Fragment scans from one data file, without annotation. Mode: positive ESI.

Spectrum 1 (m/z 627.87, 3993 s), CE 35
249.09 9
250.20 7
277.17 14
488.35 22
489.15 100
490.11 7
537.46 6
555.25 9
556.23 11
569.30 6
571.48 7
583.04 9
585.23 7
586.09 7
609.43 20
610.50 13
611.54 12
613.61 11
614.42 5
615.33 7
616.02 25
618.62 14

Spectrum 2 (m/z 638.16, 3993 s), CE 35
434.69 14
499.58 26
524.27 25
545.84 17
551.60 13
561.23 15
567.05 14
570.55 14
573.07 15
594.29 16
597.73 16
618.34 19
619.42 51
620.42 100
621.14 45
622.03 14
623.04 18
624.18 30
625.98 40
628.46 50
629.09 34
632.62 14

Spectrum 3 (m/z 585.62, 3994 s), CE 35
305.24 18
417.30 17
467.90 22
494.89 26
496.16 26
510.82 42
517.40 16
521.79 25
523.44 16
525.41 26
530.02 16
540.62 15
565.44 40
567.24 37
568.23 51
569.37 65
570.44 74
573.23 65
574.21 26
575.16 60
576.22 100
577.03 28

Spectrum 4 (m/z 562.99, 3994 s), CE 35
456.14 12
476.95 14
489.50 11
501.88 14
504.42 17
518.29 22
519.28 12
520.17 20
523.07 13
535.64 13
544.11 54
545.30 69
546.41 23
547.22 16
548.27 22
549.26 16
551.40 31
552.42 20
553.60 100
554.88 17
556.51 14
562.63 17

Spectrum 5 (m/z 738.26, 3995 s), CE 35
403.30 100
496.46 31
516.33 40
517.60 22
537.75 24
546.59 39
560.79 67
561.42 27
589.30 51
602.32 24
611.28 25
646.72 38
659.10 22
663.42 100
664.43 37
667.27 19
667.99 17
693.88 24
720.61 20
723.19 17
726.05 59
726.67 78

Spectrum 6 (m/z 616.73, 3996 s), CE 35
338.28 22
425.16 74
498.87 18
502.43 22
523.25 23
525.11 18
529.92 27
538.48 100
543.13 20
549.59 24
550.55 20
554.98 21
583.79 23
596.43 21
599.14 64
600.63 19
603.15 81
604.59 87
606.88 50
607.61 45
608.63 28
616.60 24

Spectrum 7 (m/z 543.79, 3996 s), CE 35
175.09 17
317.25 15
355.49 19
420.16 31
431.23 21
468.74 17
469.99 19
472.02 16
475.30 17
479.01 20
481.79 20
484.48 21
499.56 63
500.44 21
501.29 16
525.15 52
526.25 100
527.41 65
530.95 30
532.03 21
534.27 75
535.26 33

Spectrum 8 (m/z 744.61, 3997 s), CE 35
328.21 37
417.26 32
418.40 34
441.15 24
464.39 45
531.68 20
554.36 28
555.17 17
562.22 31
579.49 76
580.82 28
589.99 20
666.65 19
677.57 40
678.55 100
679.49 40
680.61 25
726.31 27
727.09 36
732.32 95
733.09 36
735.34 19

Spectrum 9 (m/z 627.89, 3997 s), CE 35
249.24 8
250.16 4
277.15 8
489.09 100
541.68 5
554.65 5
555.63 5
568.71 5
586.75 5
608.00 7
609.48 15
610.30 10
611.36 13
614.33 8
615.27 7
618.45 13
619.31 6

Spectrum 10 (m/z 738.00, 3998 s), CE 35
403.45 71
482.37 25
516.46 51
546.36 31
547.09 30
561.02 100
589.34 29
611.17 45
646.34 38
647.04 46
654.51 25
663.56 71
664.53 31
666.19 36
667.63 38
677.52 65
678.51 41
693.29 28
694.23 28
722.82 30
725.44 26
726.55 79

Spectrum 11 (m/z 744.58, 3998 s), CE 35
328.03 31
363.44 18
417.35 38
418.43 20
441.35 33
464.39 31
530.51 25
531.44 27
554.18 25
561.14 28
562.08 38
579.39 65
618.57 22
666.59 25
677.48 30
678.49 100
679.61 32
682.59 22
726.31 22
728.83 32
732.04 59
732.83 96

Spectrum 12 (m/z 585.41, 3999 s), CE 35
304.34 16
417.34 22
418.33 24
494.91 11
496.83 14
510.53 35
511.62 14
512.66 12
525.05 13
526.23 11
530.32 14
540.65 11
542.33 14
543.20 19
567.33 58
568.97 37
570.41 36
571.50 23
573.17 45
574.29 14
575.10 38
576.15 100

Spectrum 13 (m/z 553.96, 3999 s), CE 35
332.07 23
367.20 20
417.31 30
435.94 20
441.02 28
482.08 30
488.09 21
493.21 22
497.53 41
498.65 21
510.03 31
510.77 20
512.00 19
514.66 21
527.53 21
535.46 90
536.34 66
537.43 42
538.91 32
543.66 26
544.35 36
545.40 100

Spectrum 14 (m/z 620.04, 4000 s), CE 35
477.50 22
490.47 22
505.29 38
506.34 27
534.47 67
535.53 31
540.07 33
556.28 31
577.05 24
600.88 74
601.59 100
602.32 70
603.55 38
604.54 68
605.40 22
607.20 49
608.16 38
609.45 43
610.62 95
611.22 54
614.48 37
619.80 37

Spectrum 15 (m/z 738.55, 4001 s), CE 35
403.26 52
404.42 14
482.76 15
496.40 19
516.40 26
517.88 20
546.58 35
560.76 26
561.38 21
589.64 13
611.21 28
646.50 19
647.18 22
654.78 13
663.56 62
664.54 29
667.98 22
677.57 13
678.50 19
723.37 13
726.49 100
727.15 16

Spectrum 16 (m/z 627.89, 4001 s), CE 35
249.07 9
249.98 5
277.01 8
278.07 4
488.74 100
489.54 43
555.50 5
609.25 11
610.23 7
612.29 5
614.85 8
615.93 9
618.25 15
619.14 5

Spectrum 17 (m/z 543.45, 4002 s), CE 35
420.30 36
468.42 16
470.38 25
480.46 16
482.49 25
484.53 23
485.85 16
486.96 16
498.61 38
499.73 67
501.03 30
517.16 24
525.05 100
526.05 28
527.15 17
528.54 31
529.81 16
531.70 28
532.60 22
534.22 47
534.89 24
543.79 23

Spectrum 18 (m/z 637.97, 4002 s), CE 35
492.99 17
499.77 44
501.09 19
509.16 18
523.64 15
549.48 13
560.47 32
566.96 20
571.71 18
576.12 26
581.05 13
593.57 13
619.52 93
620.47 100
621.35 17
622.49 40
625.47 14
626.40 27
627.60 37
628.44 35
629.11 30
635.29 23

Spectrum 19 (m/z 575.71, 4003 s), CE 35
345.43 41
431.34 20
434.61 41
455.72 26
460.24 74
486.04 28
504.55 21
511.14 39
512.24 33
513.65 25
517.86 22
530.54 45
531.65 62
532.67 23
557.33 100
558.43 86
559.72 43
560.64 22
563.36 35
564.24 66
566.45 84
567.31 22

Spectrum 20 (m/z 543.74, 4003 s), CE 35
227.16 16
355.24 17
395.83 19
406.54 19
420.56 73
452.93 22
475.29 39
476.18 17
484.26 100
485.22 52
499.28 40
500.10 58
525.15 56
526.23 49
527.38 18
528.57 83
530.03 17
531.91 33
532.94 18
534.23 63
535.52 21
543.92 20

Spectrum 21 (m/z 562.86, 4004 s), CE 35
489.26 26
490.69 27
494.83 28
500.61 31
501.41 20
504.72 16
505.70 32
507.00 16
518.35 45
519.31 19
519.98 21
523.69 18
543.95 61
544.77 39
545.40 62
546.26 22
548.33 20
550.88 48
551.76 20
552.85 24
553.94 100
555.00 21

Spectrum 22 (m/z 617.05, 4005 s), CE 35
338.21 29
425.31 100
458.68 10
459.32 21
505.29 17
530.18 21
538.47 67
542.38 16
544.59 11
547.67 13
553.06 15
555.19 14
558.16 17
573.68 11
575.41 13
598.66 39
599.54 30
600.94 29
603.58 12
604.77 65
605.55 11
607.74 34

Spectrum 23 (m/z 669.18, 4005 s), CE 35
207.88 25
322.23 28
475.57 23
556.94 47
590.45 27
596.66 20
602.71 26
605.03 22
606.12 30
607.34 21
608.18 20
610.41 23
625.16 24
627.47 36
650.59 75
651.50 70
652.36 45
653.22 21
654.32 29
657.48 33
658.29 27
659.61 100

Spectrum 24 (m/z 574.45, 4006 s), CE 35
410.57 24
431.30 100
432.45 21
454.52 29
461.53 21
482.99 24
485.62 20
491.95 24
498.97 44
509.79 24
510.62 22
511.72 20
512.59 20
529.92 47
531.30 27
554.26 42
556.18 65
558.38 45
559.20 58
562.57 79
563.53 34
565.03 90

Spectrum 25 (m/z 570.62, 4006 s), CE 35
339.15 10
390.29 9
394.38 15
417.28 100
418.35 17
431.40 12
439.89 11
482.44 19
486.51 15
492.16 73
496.81 15
497.99 33
500.76 45
525.21 13
525.82 13
529.12 48
530.48 87
531.45 14
552.47 18
557.36 30
558.55 11
561.95 14

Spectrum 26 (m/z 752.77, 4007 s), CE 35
353.21 30
354.21 37
422.08 19
440.44 33
467.29 25
468.34 42
475.53 39
485.28 39
567.47 53
623.91 33
624.59 24
658.94 73
665.57 52
667.42 100
668.12 31
732.48 28
734.24 22
734.88 68
735.66 27
740.05 32
740.90 36
743.77 50

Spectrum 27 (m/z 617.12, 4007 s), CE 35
260.24 5
338.24 57
339.31 6
355.40 12
425.33 97
426.37 11
486.38 5
504.97 8
530.02 21
538.49 100
539.46 11
552.38 17
555.97 10
557.78 16
571.91 5
573.03 10
575.47 6
599.05 38
600.39 8
603.13 9
604.59 61
607.67 10

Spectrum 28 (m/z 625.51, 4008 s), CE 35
497.15 18
512.02 25
515.16 17
536.88 36
550.71 21
552.05 42
553.15 28
555.98 18
557.23 17
565.72 63
580.86 61
581.87 60
607.21 100
608.23 45
609.21 37
610.12 86
611.95 32
612.99 93
613.73 73
615.78 50
617.05 50
625.67 33

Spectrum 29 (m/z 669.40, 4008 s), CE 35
475.46 13
521.18 15
583.53 15
587.66 13
595.07 14
596.57 14
597.71 30
601.48 26
606.00 40
609.48 21
610.49 44
622.51 18
625.88 32
628.03 21
651.04 100
652.02 18
652.71 18
653.86 36
655.04 61
657.15 47
659.60 77
660.74 27

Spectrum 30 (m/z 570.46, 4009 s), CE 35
303.43 12
318.99 14
339.43 15
390.21 12
394.33 12
417.21 87
418.38 16
431.41 16
492.11 79
496.66 22
497.86 32
500.66 46
525.68 25
529.08 38
530.39 100
531.45 12
552.75 16
554.80 13
557.36 37
558.72 22
560.78 13
561.86 24

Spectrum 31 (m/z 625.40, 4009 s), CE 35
532.35 16
549.09 14
549.83 16
552.59 19
553.75 15
559.49 17
564.50 47
565.75 20
568.59 16
569.41 16
580.77 22
582.56 39
599.94 15
605.45 19
606.69 18
607.38 68
608.24 20
610.23 100
611.83 16
613.18 80
615.20 18
616.31 39

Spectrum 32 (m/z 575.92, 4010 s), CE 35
345.41 36
346.61 23
431.29 27
435.05 43
460.26 45
461.46 26
467.40 24
485.62 81
513.14 99
514.39 26
531.61 33
532.37 69
555.64 35
557.22 96
558.39 73
559.66 62
560.56 64
561.34 32
563.32 59
564.37 100
566.24 49
566.90 82

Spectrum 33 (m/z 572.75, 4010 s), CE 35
365.02 38
386.94 36
404.97 27
409.16 28
431.50 23
453.08 57
497.08 47
498.02 25
506.38 27
509.39 39
527.76 92
528.46 65
529.29 26
530.06 24
530.94 30
554.35 72
555.32 30
556.60 61
557.77 38
560.58 85
562.33 63
563.40 100

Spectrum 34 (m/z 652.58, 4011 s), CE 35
505.32 7
515.29 8
546.12 10
559.62 7
575.28 12
591.24 8
592.76 7
593.78 7
608.73 7
609.82 15
610.92 15
631.94 21
633.62 13
634.55 35
635.59 44
637.36 100
638.23 30
639.16 8
640.35 9
641.04 11
642.26 9
643.22 16

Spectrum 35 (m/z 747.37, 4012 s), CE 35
401.53 12
431.40 75
432.40 12
496.60 10
543.29 14
544.55 100
545.57 14
551.68 21
560.77 42
561.50 11
589.60 19
616.67 18
624.88 16
664.56 17
673.46 28
681.63 33
684.83 11
691.55 55
702.41 53
729.93 15
732.12 17
735.87 92

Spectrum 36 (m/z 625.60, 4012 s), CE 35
482.24 26
500.45 26
510.68 26
538.45 33
540.10 25
542.20 32
550.61 27
552.21 61
554.18 51
555.67 54
557.40 27
569.03 33
581.23 35
582.38 59
607.49 70
609.83 54
613.65 24
615.36 51
616.03 47
616.92 100
617.72 27
625.51 41

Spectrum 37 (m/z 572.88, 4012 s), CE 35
365.19 16
453.09 44
453.96 19
486.71 18
497.36 23
499.09 31
500.28 17
504.18 16
506.28 42
509.63 26
528.20 71
529.43 57
531.26 19
554.37 42
555.33 37
556.78 45
557.64 49
558.60 16
560.67 100
562.39 59
563.41 54
564.13 17

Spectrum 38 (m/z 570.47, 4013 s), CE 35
387.07 12
390.32 19
394.39 17
417.34 85
431.32 27
482.32 13
491.39 14
491.99 45
497.06 18
497.82 20
500.11 13
500.81 34
525.25 12
528.77 40
530.35 100
551.42 13
552.60 21
555.17 17
557.55 23
558.63 15
560.86 17
561.65 24

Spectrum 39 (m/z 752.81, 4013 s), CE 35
240.22 9
353.05 21
354.24 17
371.13 11
422.19 10
440.37 12
450.23 10
467.27 21
468.37 20
475.37 21
485.25 39
567.28 29
623.90 17
624.62 9
658.82 30
659.56 9
665.45 27
667.56 100
734.50 12
735.35 54
740.36 12
743.82 11

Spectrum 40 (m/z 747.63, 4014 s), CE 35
431.46 80
432.40 15
496.41 12
544.49 100
545.52 24
551.74 23
560.78 62
561.54 12
575.13 27
616.38 17
625.21 29
637.80 12
654.36 13
664.55 14
672.94 26
681.75 41
691.64 69
701.91 24
702.72 39
730.30 15
735.56 37
736.18 83

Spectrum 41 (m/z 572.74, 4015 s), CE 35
453.26 100
493.98 30
497.21 65
499.23 34
506.35 30
510.25 26
513.50 50
527.76 66
528.53 83
530.27 34
531.31 52
544.25 30
554.22 74
555.34 55
556.57 71
557.47 77
558.37 41
559.80 44
560.59 65
561.39 65
562.50 67
563.45 67

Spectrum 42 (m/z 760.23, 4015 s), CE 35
417.03 16
530.44 14
571.03 12
580.18 14
587.46 31
673.01 20
675.32 13
677.58 17
685.24 20
697.16 30
701.55 14
716.21 23
716.95 18
740.12 22
741.53 30
742.42 23
745.06 38
745.97 41
748.02 98
748.77 100
749.73 48
750.83 32

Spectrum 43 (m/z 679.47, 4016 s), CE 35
506.33 11
508.62 12
559.23 14
594.15 16
596.40 10
597.68 17
609.26 15
616.81 20
620.91 16
634.85 25
635.76 22
637.08 19
660.74 18
661.64 100
662.73 17
664.15 71
665.18 28
665.87 10
666.83 74
668.08 22
669.99 51
670.92 11

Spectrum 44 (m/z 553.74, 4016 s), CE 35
366.28 25
382.80 17
399.97 18
417.59 21
479.87 15
480.93 30
482.02 29
483.91 15
493.07 30
496.41 18
509.15 58
510.13 50
516.20 19
534.62 20
535.26 72
536.12 100
539.82 23
541.01 39
541.85 64
542.91 21
543.86 81
544.63 52

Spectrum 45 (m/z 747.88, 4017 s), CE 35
431.45 76
454.09 16
544.49 82
545.63 21
552.08 17
560.34 15
560.94 27
561.57 17
575.23 35
589.61 16
616.17 13
625.30 25
664.55 16
673.29 25
681.53 16
682.17 14
691.64 66
702.23 44
703.05 16
730.08 23
735.41 16
736.08 100

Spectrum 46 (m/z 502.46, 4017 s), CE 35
396.89 12
413.88 15
430.10 16
431.01 13
442.16 12
444.98 17
457.42 23
458.17 29
459.11 17
460.34 12
462.30 12
475.47 26
482.02 15
483.99 53
485.01 55
485.96 25
487.26 29
488.36 16
490.36 46
491.50 37
492.94 100
493.87 23

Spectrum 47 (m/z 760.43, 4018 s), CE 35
417.14 8
579.31 7
587.16 10
654.49 6
672.67 12
674.14 9
677.48 8
678.51 7
683.50 7
691.68 7
695.74 7
697.45 10
698.27 6
700.41 16
701.11 7
716.82 10
740.26 15
741.20 6
742.20 17
745.55 18
748.29 100
750.17 22

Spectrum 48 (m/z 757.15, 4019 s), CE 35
288.14 64
475.45 27
589.20 37
628.44 36
630.56 23
663.47 36
666.73 26
670.58 23
671.50 26
672.65 28
673.65 27
684.92 31
686.23 22
692.58 27
736.87 35
738.15 47
739.27 100
741.77 51
742.41 33
744.81 90
745.62 77
747.69 25

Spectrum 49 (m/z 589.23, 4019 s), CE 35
419.00 20
508.76 28
515.62 23
516.72 27
523.80 21
531.09 42
532.43 21
544.89 47
545.84 37
546.66 39
569.21 35
570.59 89
571.51 70
572.61 53
573.58 47
575.12 73
576.92 100
577.73 85
578.76 24
579.71 71
580.62 55
581.49 23

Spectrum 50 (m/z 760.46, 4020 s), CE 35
530.51 13
551.38 12
578.66 20
580.09 17
587.48 29
588.41 12
636.82 13
646.48 11
673.04 24
673.83 17
677.66 20
717.04 11
740.10 24
741.07 23
741.83 23
742.79 54
745.62 40
746.40 19
748.19 69
749.02 100
750.30 21
751.10 11

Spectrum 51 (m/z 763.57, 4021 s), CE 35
569.17 26
601.56 30
605.23 29
616.15 30
627.88 19
635.05 22
654.65 27
670.25 20
681.14 51
692.00 20
694.25 20
698.46 35
718.36 33
719.50 25
745.46 60
747.91 56
748.98 21
751.39 100
752.58 87
754.18 56
755.01 22
756.58 48

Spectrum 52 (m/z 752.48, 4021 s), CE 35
353.14 27
354.20 26
439.24 17
457.45 17
475.41 22
485.43 35
510.46 33
567.36 17
614.77 16
623.94 21
658.69 29
667.57 78
677.91 21
682.45 19
687.12 17
734.21 39
735.11 100
736.44 31
737.35 59
739.07 17
740.08 26
740.87 48

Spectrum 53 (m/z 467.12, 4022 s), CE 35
377.22 34
377.96 39
395.07 37
402.54 36
408.99 39
410.47 35
422.43 99
423.41 56
424.19 45
424.98 83
426.08 32
438.27 36
440.36 34
448.81 91
449.47 64
453.13 53
455.70 100
457.02 57
457.86 99
459.03 47
460.23 34
466.80 77

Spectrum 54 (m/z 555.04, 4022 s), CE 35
404.56 14
413.97 28
449.50 14
475.37 17
491.05 25
492.18 15
493.58 19
510.24 26
510.93 28
511.77 26
535.75 17
536.53 51
537.24 35
538.30 16
539.08 19
543.29 33
544.38 18
545.41 100
546.11 42
546.83 20
547.71 15
555.01 26

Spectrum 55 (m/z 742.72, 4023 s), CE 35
417.30 62
496.57 22
525.16 11
530.48 62
544.87 17
547.18 13
553.44 23
561.11 58
589.39 21
590.07 11
609.50 27
617.86 20
654.26 12
664.49 10
665.87 17
674.55 22
675.23 11
677.53 100
678.58 24
697.17 17
725.45 11
731.18 87

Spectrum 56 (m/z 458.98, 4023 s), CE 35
345.35 22
383.17 18
384.72 20
388.36 19
393.70 17
395.55 14
399.51 26
414.78 27
430.21 14
433.12 15
438.94 40
440.25 40
441.14 77
442.71 24
443.95 45
445.15 20
446.91 38
447.62 18
448.70 22
449.94 100
450.69 41
458.90 53

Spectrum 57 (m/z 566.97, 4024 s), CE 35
379.13 19
390.26 22
417.29 49
440.03 25
474.88 20
477.97 19
482.60 19
487.18 44
490.35 24
492.97 43
496.34 35
505.92 19
508.70 25
522.54 100
523.64 53
524.50 25
548.23 63
549.30 58
550.69 22
552.60 22
556.77 37
557.77 96

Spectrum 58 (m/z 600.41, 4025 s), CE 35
472.90 20
508.58 27
518.67 19
526.01 21
528.07 36
528.85 23
530.50 24
534.15 25
556.19 45
557.19 26
558.72 26
580.57 30
581.69 48
582.39 48
583.27 45
584.78 42
585.67 35
588.13 100
589.38 52
591.11 65
591.98 98
600.72 29

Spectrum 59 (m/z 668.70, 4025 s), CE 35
207.95 35
322.13 29
532.33 47
537.13 27
556.43 34
575.33 36
582.03 37
594.43 33
600.49 30
606.02 57
627.29 26
650.03 61
651.01 95
651.84 27
652.79 48
653.79 27
654.77 40
656.30 100
656.96 57
658.16 54
659.25 77
660.07 58

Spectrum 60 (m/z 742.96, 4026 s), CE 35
417.43 67
482.53 12
496.23 16
530.50 56
531.53 11
545.18 13
553.63 29
561.10 60
589.44 18
590.14 17
609.76 17
618.14 26
654.63 11
664.47 11
665.93 22
666.70 11
674.64 38
677.58 86
678.51 28
697.18 16
725.42 12
731.26 100
